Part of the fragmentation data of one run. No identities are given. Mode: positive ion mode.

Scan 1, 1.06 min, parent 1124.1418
strong (>30%): 203.1374
medium (5-30%): 132.1035 204.1391 922.0186
weak (<5%): 157.1300 185.1230 203.1051 268.1259 282.1396 923.0217

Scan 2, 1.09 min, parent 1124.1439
strong (>30%): 203.1385
medium (5-30%): 132.1002 204.1413 922.0245 923.0212
weak (<5%): 157.1296

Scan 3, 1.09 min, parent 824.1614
strong (>30%): 203.1375 622.0272
medium (5-30%): 132.1028 204.1396 623.0247
weak (<5%): 104.0734 133.1050 157.1316 186.1340 205.1483 322.1845 624.0195

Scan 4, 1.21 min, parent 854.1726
strong (>30%): 233.1481
medium (5-30%): 132.1149 169.1304 187.1475 215.1385 230.1584 234.1484 282.1401 287.0791 344.0736 385.1836 400.0794 622.0299 807.9965

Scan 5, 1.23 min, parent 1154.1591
strong (>30%): 233.1492
medium (5-30%): 229.1500 234.1539 922.0274
weak (<5%): 229.1275 260.1550

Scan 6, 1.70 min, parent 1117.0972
strong (>30%): 196.0952
medium (5-30%): 137.0798 147.0415 179.0726 197.0994 811.8757 922.0072
weak (<5%): 105.1376 136.0771 180.0672 672.4079 827.0505 1034.0931

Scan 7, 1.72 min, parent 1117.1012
strong (>30%): 179.0720 196.0957
medium (5-30%): 91.0567 136.0748 180.0758 196.0541 197.0957 922.0446 923.0369
weak (<5%): 147.0444 181.0753 519.1995 838.6973 971.7180

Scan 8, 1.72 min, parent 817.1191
strong (>30%): 196.0952 622.0292
medium (5-30%): 136.0754 137.0584 151.0794 179.0690 180.0713 181.0782 197.0975 220.0902 466.0298 540.0034 623.0296 646.0690

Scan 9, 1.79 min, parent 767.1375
strong (>30%): 622.0292
medium (5-30%): 146.1199 623.0345
weak (<5%): 383.9909 429.0790 500.7232 554.1774 562.0318 618.0848 624.0430

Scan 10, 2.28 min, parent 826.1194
strong (>30%): 188.0708 205.0974 622.0320
medium (5-30%): 189.0755 623.0397
weak (<5%): 132.0858 146.0627 159.0901 267.1340 275.1407 354.2138 509.1342 547.3099

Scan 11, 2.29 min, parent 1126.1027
strong (>30%): 188.0701 205.0974
medium (5-30%): 146.0623 189.0720 206.0968 922.0024
weak (<5%): 207.1069 289.1108 922.9786

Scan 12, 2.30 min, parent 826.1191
strong (>30%): 188.0699 205.0966 622.0242
medium (5-30%): 146.0610 189.0742 623.0403 624.0484
weak (<5%): 97.0273 206.1000 207.1041 267.1272 281.1217 411.0869 424.2132

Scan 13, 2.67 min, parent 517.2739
strong (>30%): 215.1374
medium (5-30%): 110.0712 129.1025 136.0764 166.0703 187.1072 187.1426 216.0947 216.1412 267.0945 301.1482 329.1826 515.3164 517.2775

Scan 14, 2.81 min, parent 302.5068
strong (>30%): 120.0820 129.1025
medium (5-30%): 84.0838 103.0533 110.0715 121.0864 130.1047 136.0763 159.0899 175.1144 185.1650 187.1053 226.1209 230.1499

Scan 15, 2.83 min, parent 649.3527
strong (>30%): 147.0783 200.1033 257.1213 258.1087 275.1367 388.2146
medium (5-30%): 101.0730 241.0773 242.1505 370.2060 583.3237 646.3420 647.3213 649.3544

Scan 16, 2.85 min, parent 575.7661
strong (>30%): 187.1076
medium (5-30%): 129.1035 185.1630 188.1095 203.1027 296.1310 332.1445 405.1965 433.1909
weak (<5%): 110.0713 230.0746 248.1148 406.2040 409.2468

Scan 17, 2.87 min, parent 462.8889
strong (>30%): 110.0724 156.0772
medium (5-30%): 120.0812 141.1023 169.0956 255.1440 275.1237 284.1227 296.1338 326.1792 362.1539 405.1980 423.2343 433.1930

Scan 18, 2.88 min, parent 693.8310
strong (>30%): 156.0774 433.1931 494.2237 693.8314
medium (5-30%): 110.0722 255.1456 278.1275 296.1358 348.1570 405.1972 406.1950 423.2325 434.1942 495.2324

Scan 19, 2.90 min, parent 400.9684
strong (>30%): 110.0716 129.1023 133.0608 181.1085 201.1228 209.1023 251.1507 266.1611
medium (5-30%): 86.0981 136.0752 157.0588 169.0965 175.0712 328.1525

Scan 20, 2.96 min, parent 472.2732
strong (>30%): 129.1026 136.0753 157.0960 173.1260 185.0924
medium (5-30%): 84.0825 86.0988 110.0717 120.0798 167.0776 175.1109 186.0926 201.1257 298.1783

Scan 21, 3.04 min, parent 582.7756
strong (>30%): 201.1220
medium (5-30%): 120.0829 202.1243 211.1447 324.2226 433.1927
weak (<5%): 129.1036 197.1309 244.1637 296.1373 302.1659 405.1932 434.1983 514.2350

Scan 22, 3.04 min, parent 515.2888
strong (>30%): 129.1017 171.1497 199.1442 247.1278 389.1922 416.2165
medium (5-30%): 84.0822 86.0984 147.0753 148.0597 197.1259 256.1634 260.1619 279.1639

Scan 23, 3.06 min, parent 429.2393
strong (>30%): 86.0980 110.0717 129.1016 133.0611 209.1034
medium (5-30%): 120.0801 136.0763 157.0566 166.0601 181.1072 201.1230 251.1473 253.1662 366.1773

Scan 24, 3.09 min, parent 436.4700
strong (>30%): 110.0721 120.0809 129.1016 169.0959 183.1507 235.1083 258.0968 275.1234
medium (5-30%): 141.1015 202.1076 211.1424 247.1271 262.1382 263.1110

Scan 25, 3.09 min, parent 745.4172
strong (>30%): 745.4143
medium (5-30%): 101.0732 129.1040 201.1190 213.0868 225.1199 226.1160 243.1282 253.1615 329.1779 341.1494 373.1657 376.1519 742.4043

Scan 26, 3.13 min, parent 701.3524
strong (>30%): 189.1245 334.1337 558.2479 607.7909 701.3601
medium (5-30%): 86.0977 211.1452 214.1189 243.1073 445.1687 456.2719 456.2984 593.7993 607.2861

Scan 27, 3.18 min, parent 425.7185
strong (>30%): 110.0723 120.0814 156.0761 187.1440
medium (5-30%): 141.1018 169.0972 173.1286 201.1240 215.1386 235.1144 255.1439 284.1204 296.1329 423.2323

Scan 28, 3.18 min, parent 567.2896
strong (>30%): 156.0762 173.1278 201.1227
medium (5-30%): 86.0981 110.0718 128.1057 141.1004 169.0962 183.1134 187.1432 255.1434 296.1950 423.2333 518.2885

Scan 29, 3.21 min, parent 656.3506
strong (>30%): 183.1489 211.1430 399.2588 468.2452 656.3526
medium (5-30%): 237.1309 258.1072 324.2294 355.1604 400.2608 422.2353 450.2348 563.3134 581.3270

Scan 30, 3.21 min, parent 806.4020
strong (>30%): 350.1708
medium (5-30%): 169.0965 185.0878 256.1612 327.1267 351.1701 412.2177 429.2405 437.2032 438.2043 439.2299 457.2344 789.4028 806.3988

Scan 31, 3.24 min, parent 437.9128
strong (>30%): 129.1025 131.0820 159.0762 159.1136 161.0902 171.0762 187.1096 189.0858 202.0851 270.1432
medium (5-30%): 173.1288 175.1185 213.1232 216.1319

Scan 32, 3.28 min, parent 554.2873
strong (>30%): 110.0713 129.1024 169.0956 173.1273 183.1126 187.1437 201.1234 296.1954 316.1833
medium (5-30%): 120.0828 215.1384 235.1191 284.1233 533.2865

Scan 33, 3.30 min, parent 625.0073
strong (>30%): 622.0292
medium (5-30%): 129.1030 159.0778 186.1228 299.1672 328.2222 623.0345
weak (<5%): 131.0810 133.0626 187.1089 197.1299 272.1592 329.1779 540.0073

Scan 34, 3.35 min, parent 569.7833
strong (>30%): 86.0978 129.1016 136.0757 182.0815 185.1633
medium (5-30%): 120.0816 144.0639 147.0812 161.0907 186.1222 201.1273 240.1311 293.1073 309.1416

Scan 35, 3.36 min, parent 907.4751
strong (>30%): 907.4693
medium (5-30%): 156.0753 199.1538 222.0931 255.1474 279.1674 314.2140 316.2267 357.1169 423.2245 490.2635 629.3538 903.4600 905.4562

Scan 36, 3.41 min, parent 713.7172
strong (>30%): 129.1017 185.1627 213.1578 330.2002 373.2395
medium (5-30%): 183.1505 186.1668 201.1262 227.1168 242.1496 341.1545 386.2025 640.3702 713.7183

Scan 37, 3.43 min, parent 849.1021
strong (>30%): 849.1047
medium (5-30%): 213.1568
weak (<5%): 84.0444 185.1630 204.0839 275.1031 625.2864 637.3199 686.8533 807.9941 824.7657 845.9420 846.4517 847.4304

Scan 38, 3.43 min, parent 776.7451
strong (>30%): 185.1635 213.1578 314.2039 469.2587 776.7493
medium (5-30%): 296.1973 368.1424 376.1916 462.2604 514.2946 533.3049 670.3526 769.4212 773.4302

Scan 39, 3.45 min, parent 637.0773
strong (>30%): 136.0761 185.1639 213.1592 239.1016
medium (5-30%): 86.0981 129.1031 137.0784 159.0923 186.1673 201.1248 214.1607 275.1002 637.0787
weak (<5%): 258.1100

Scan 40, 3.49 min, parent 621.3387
strong (>30%): 185.1641 213.1585
medium (5-30%): 86.0980 102.0564 129.1020 136.0747 159.0900 182.0811 201.1209 214.1615 293.1131 618.3242 619.3185 621.3333

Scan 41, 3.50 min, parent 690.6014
strong (>30%): 162.0765 185.1648 213.1572
medium (5-30%): 116.0714 129.1010 136.0779 144.0642 163.0793 214.1633 215.1031 233.1123 290.1331 326.2066
weak (<5%): 86.0954

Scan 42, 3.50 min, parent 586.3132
strong (>30%): 185.1642 187.1431 213.1593 215.1384
medium (5-30%): 86.0980 110.0722 120.0775 129.1031 136.0777 141.1007 173.1273 187.1084 201.1272 547.2998

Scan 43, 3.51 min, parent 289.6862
strong (>30%): 110.0726 160.0755 202.0858
medium (5-30%): 81.0724 138.0648 156.0717 159.0903 166.0587 170.0622 183.1521 185.1578 203.0868 223.1575 269.1604

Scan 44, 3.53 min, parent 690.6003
strong (>30%): 144.0647 162.0749 185.1653 213.1589 233.1152 326.2066
medium (5-30%): 136.0742 146.1143 201.1252 215.1349 216.1043 229.1213 346.2308 472.2374

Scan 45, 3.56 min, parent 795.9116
strong (>30%): 201.1229 229.1531
medium (5-30%): 110.0709 185.1634 202.1288 204.0879 230.1589 357.2141 373.1713 431.1831 446.3073 539.2541 750.3309 795.9150

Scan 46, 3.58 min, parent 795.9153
strong (>30%): 201.1217 229.1547 539.2466 540.2551 794.4118
medium (5-30%): 116.0718 202.1260 230.1535 310.1732 471.2563 541.2600 652.3286 793.4671 795.9094

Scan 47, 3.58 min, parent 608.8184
strong (>30%): 147.0767 185.1639 217.1298 234.1044 478.2241 479.2321
medium (5-30%): 86.0992 130.0512 136.0744 235.1134 242.1529 257.1237 368.1561 591.3124

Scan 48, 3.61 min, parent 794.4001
strong (>30%): 539.2483 540.2504
medium (5-30%): 187.1465 201.1180 215.1364 300.1908 358.1739 362.2041 471.2473 541.2598 613.3337 652.3386 794.3990
weak (<5%): 353.2158

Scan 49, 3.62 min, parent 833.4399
strong (>30%): 183.1493 211.1433 399.2590 413.2722 435.1812
medium (5-30%): 101.0734 292.1299 307.1241 324.2265 339.2030 400.2607 420.1898 527.3224 758.4175

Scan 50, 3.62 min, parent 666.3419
strong (>30%): 203.0835 332.1273 435.2387 446.1693 563.2983 666.3459
medium (5-30%): 129.1042 175.0898 201.1227 213.1629 244.0900 347.1016 436.2378 447.1646

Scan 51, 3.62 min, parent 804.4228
strong (>30%): 185.1269 276.1298 314.2058 405.2098 406.2149 491.2261 639.3525 804.4219
medium (5-30%): 169.0942 216.0958 240.1359 401.2313 404.1946 622.3228

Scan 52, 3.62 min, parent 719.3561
strong (>30%): 173.1270 201.1238 202.1278 314.2022
medium (5-30%): 171.1475 174.1319 185.1609 208.0625 213.1247 304.1358 359.1639 401.2474 415.1932 717.4035

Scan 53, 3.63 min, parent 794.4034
strong (>30%): 539.2488 540.2551
medium (5-30%): 177.0974 183.1473 185.0929 187.1448 199.1042 201.1256 215.1384 300.1877 302.1411 438.2375 531.2463 794.4091

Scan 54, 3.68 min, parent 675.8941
strong (>30%): 229.1534
medium (5-30%): 120.0843 136.0768 187.1080 230.1555 326.1707 343.1977 344.1981 675.8961
weak (<5%): 86.0985 235.1069 242.1507 280.1343 561.8244

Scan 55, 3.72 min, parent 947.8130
strong (>30%): 229.1530
medium (5-30%): 230.1599 294.1140 340.1592 354.1884 357.2109 357.2411 376.2249 408.1707 485.2845 575.2776 663.2205 944.0042 945.7799

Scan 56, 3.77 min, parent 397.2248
strong (>30%): 120.0823 129.1024 173.1283 207.1112 226.1160 244.1267
medium (5-30%): 131.0806 159.0751 166.0900 184.1089 201.1187 209.0874 304.1624 391.1910

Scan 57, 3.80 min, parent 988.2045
strong (>30%): 147.0753 456.2773
medium (5-30%): 186.0757 204.0851 211.1472 246.1467 310.2073 408.1887 457.2790 458.2769 551.3658 906.4944 986.5240 988.1998

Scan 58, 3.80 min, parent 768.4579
strong (>30%): 407.1917 469.2747 505.2390 506.2430 768.4579
medium (5-30%): 226.1171 261.1185 300.1909 408.1924 452.2470 470.2805 554.2601 765.3915 766.3962

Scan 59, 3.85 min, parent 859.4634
strong (>30%): 505.2385
medium (5-30%): 129.1042 217.1332 226.1251 242.1475 245.1348 261.1184 339.1999 359.1786 506.2409 507.2416 618.3231 713.3945 859.4698

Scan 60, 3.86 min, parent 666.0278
strong (>30%): 129.1026 166.0612 237.1335 666.0297
medium (5-30%): 133.0611 186.1236 209.1393 220.1061 350.2169 417.2440 483.2544 518.7751 568.3074 603.3252

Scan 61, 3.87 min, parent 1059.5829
strong (>30%): 640.4010 743.4066 1059.5869
medium (5-30%): 420.1884 630.3255 631.3287 641.4092 744.4064 768.4551 769.4593 800.4227 857.4570 928.4844 929.4978

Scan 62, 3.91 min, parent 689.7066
strong (>30%): 237.1328 350.2179 689.7061
medium (5-30%): 129.1027 159.0905 166.0599 204.0963 220.1082 376.1830 488.2785 518.7691 568.3060 674.3575 675.3636

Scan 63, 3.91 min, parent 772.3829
strong (>30%): 400.1947 772.3839
medium (5-30%): 120.0807 235.1161 237.1346 288.1301 303.1431 401.2009 619.8138 620.3205
weak (<5%): 620.8073 689.8348 693.3467 763.8696

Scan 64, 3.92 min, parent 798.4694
strong (>30%): 183.1487 211.1433 386.2038 413.2737 579.3086 584.3499 596.3400 798.4728
medium (5-30%): 226.1178 282.1776 341.1803 368.1911 414.2740 466.2264

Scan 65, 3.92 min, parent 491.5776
strong (>30%): 207.1128
medium (5-30%): 110.0738 120.0807 129.1026 162.0927 166.0617 166.0894 171.1119 199.1070 208.1128 235.1154 303.1404 304.1432 400.1939

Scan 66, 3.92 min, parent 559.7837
strong (>30%): 129.1016 147.0742 159.0922 201.1228 217.1335 229.1169 244.0913 261.1174 354.1756 458.3066 501.2488
medium (5-30%): 183.1122 359.1664 505.2310

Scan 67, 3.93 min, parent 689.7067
strong (>30%): 129.1018 204.0973 237.1339 350.2162 376.1852 689.7087
medium (5-30%): 166.0630 187.1070 220.1063 238.1370 488.2832 519.2611 568.3137 674.3588

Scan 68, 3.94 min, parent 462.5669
strong (>30%): 120.0817 129.1023 235.1190 303.1449 400.1962
medium (5-30%): 110.0721 121.0868 144.0643 166.0628 177.0330 179.0461 207.1236 230.1501 245.1280

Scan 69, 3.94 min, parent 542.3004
strong (>30%): 110.0734 120.0801 166.0857 279.1673 394.1801
medium (5-30%): 86.0982 129.1024 147.0756 229.1507 257.1206 320.1604 377.1529 490.2342 507.2613

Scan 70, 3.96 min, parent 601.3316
strong (>30%): 229.1540 234.1074 478.2247
medium (5-30%): 130.0499 147.0751 217.1317 242.1470 245.1274 257.1239 370.2055 377.1795 479.2275 498.2643 591.3137

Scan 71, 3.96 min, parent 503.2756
strong (>30%): 129.1023 159.0906 166.0578 170.0612 186.1216 237.1344 246.1432 431.2585
medium (5-30%): 160.0947 187.0834 220.1091 350.2184 372.2022 471.2679

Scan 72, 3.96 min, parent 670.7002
strong (>30%): 129.1042 159.0926 237.1343 350.2202
medium (5-30%): 146.1171 147.0782 166.0613 186.1194 203.1222 209.1402 219.0800 220.1060 456.2782 617.3326

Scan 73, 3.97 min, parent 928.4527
strong (>30%): 928.4539
medium (5-30%): 151.0343 185.1189 187.1096 213.1200 217.1352 226.1150 246.1413 316.1117 369.2110 432.2128 823.3644 924.9268 926.5468

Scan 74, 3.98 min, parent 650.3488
strong (>30%): 187.0701 316.1120 458.3063
medium (5-30%): 102.0564 245.0744 317.1158 369.1768 387.1868 415.1801 459.3087 472.2041 571.3887 642.4291 650.3485

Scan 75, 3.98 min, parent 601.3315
strong (>30%): 110.0720 147.0753 234.1079 245.1253 377.1761 478.2256 479.2325
medium (5-30%): 86.0985 155.0820 211.1467 217.0803 226.1174 229.1541 332.1569

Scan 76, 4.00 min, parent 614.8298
strong (>30%): 217.0799 245.0757
medium (5-30%): 246.0788 315.1304 344.1429 401.1635 458.3040 459.3130 571.3934
weak (<5%): 157.0978 181.0612 245.1848 492.7945 587.2363

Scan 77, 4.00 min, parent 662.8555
strong (>30%): 185.1629 213.1586 312.2274
medium (5-30%): 136.0751 214.1614 235.1465 263.1382 302.1500 313.2303 425.7124 426.2117 447.2981 475.2871 662.8514

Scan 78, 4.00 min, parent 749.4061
strong (>30%): 187.1058
medium (5-30%): 188.1119 300.1913 573.3036 626.3305 739.4091
weak (<5%): 129.1034 242.1478 370.2111 457.2356 460.2184 526.3173 722.4012 740.4270

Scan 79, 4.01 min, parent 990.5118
strong (>30%): 990.5110
medium (5-30%): 204.0786 372.1899 614.3326 794.4750 795.4785 988.5174
weak (<5%): 190.0513 326.2076 354.1836 433.2414 615.3417 681.3813 819.9168

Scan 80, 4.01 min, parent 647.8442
strong (>30%): 185.1649 187.1425 213.1581 316.1095
medium (5-30%): 86.0986 120.0804 129.1011 186.1682 187.0703 215.1376 279.1691 296.1968 314.2066 458.2988

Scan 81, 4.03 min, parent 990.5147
strong (>30%): 990.5085
medium (5-30%): 372.1877 614.3329 615.3356 794.4962 988.5057
weak (<5%): 162.0870 279.1383 343.2000 347.1619 567.7607 776.4366 795.4939 988.5771

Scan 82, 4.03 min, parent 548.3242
strong (>30%): 229.1525
medium (5-30%): 120.0812 159.0897 183.1476 230.1574 263.1356 298.1740 299.1750 316.1840 440.2178 457.2399 458.2452 499.2899 526.3195

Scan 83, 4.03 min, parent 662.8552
strong (>30%): 185.1631 213.1575 302.1495 312.2261
medium (5-30%): 86.0967 159.0933 199.1416 201.1204 212.0988 226.1163 313.2276 325.1863 465.2079 475.2852

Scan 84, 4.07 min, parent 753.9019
strong (>30%): 275.1309 682.3207
medium (5-30%): 136.0768 147.0750 257.1306 292.1273 328.2191 330.2052 438.1961 536.2438 599.3120 683.3195 712.4031 713.3978

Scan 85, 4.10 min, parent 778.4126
strong (>30%): 284.1384 417.2102
medium (5-30%): 125.0735 136.0765 199.1436 256.1399 257.1489 261.1199 320.1595 362.2079 399.1999 418.2149 419.2101 580.2762

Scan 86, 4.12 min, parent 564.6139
strong (>30%): 120.0812 191.1174 219.1110
medium (5-30%): 121.0857 129.1022 199.1065 207.1122 235.1141 282.1401 288.1324 303.1408 306.1425 400.1970 516.2379

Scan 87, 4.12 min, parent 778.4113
strong (>30%): 256.1435 284.1376 417.2110 418.2140 580.2813
medium (5-30%): 136.0749 159.0883 197.1280 199.1409 226.1151 261.1190 285.1403 362.2047 399.2012

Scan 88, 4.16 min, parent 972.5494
strong (>30%): 490.2643 972.5573
medium (5-30%): 257.1254 344.1924 353.1786 370.2094 371.2100 465.2756 466.2618 483.2906 484.2966 491.2685 603.3502 826.4854

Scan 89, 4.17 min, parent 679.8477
strong (>30%): 136.0763 171.1486 199.1429 362.2022
medium (5-30%): 183.1503 200.1424 211.1452 245.1121 317.1828 499.2454 499.7495 580.7798 581.2813 679.8462

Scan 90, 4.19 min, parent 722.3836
strong (>30%): 618.3242 619.3246
medium (5-30%): 216.0996 242.1509 243.1063 260.1563 344.1553 359.1691 374.2039 487.2341 600.2720 601.2993 713.3577 714.3909

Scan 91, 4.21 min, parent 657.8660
strong (>30%): 187.0716 234.1063 316.1147 415.1842 478.2304 591.3156
medium (5-30%): 147.0750 245.1275 317.1198 387.1889 472.2052 472.3193 479.2388 611.3493

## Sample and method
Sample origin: Mus musculus
Acquired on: maXis 4G
Preparation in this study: Samples extracted with methanol-water (7:3) with sulfadimethoxine internal standard; reverse phase C18 LC-MS on a maXis qTOF, positive electrospray.
Extract: methanol-water (7:3)
Material: stomach
Treatment: glycocholic acid gavage
Title: Bile acids gavage experiment
Accession: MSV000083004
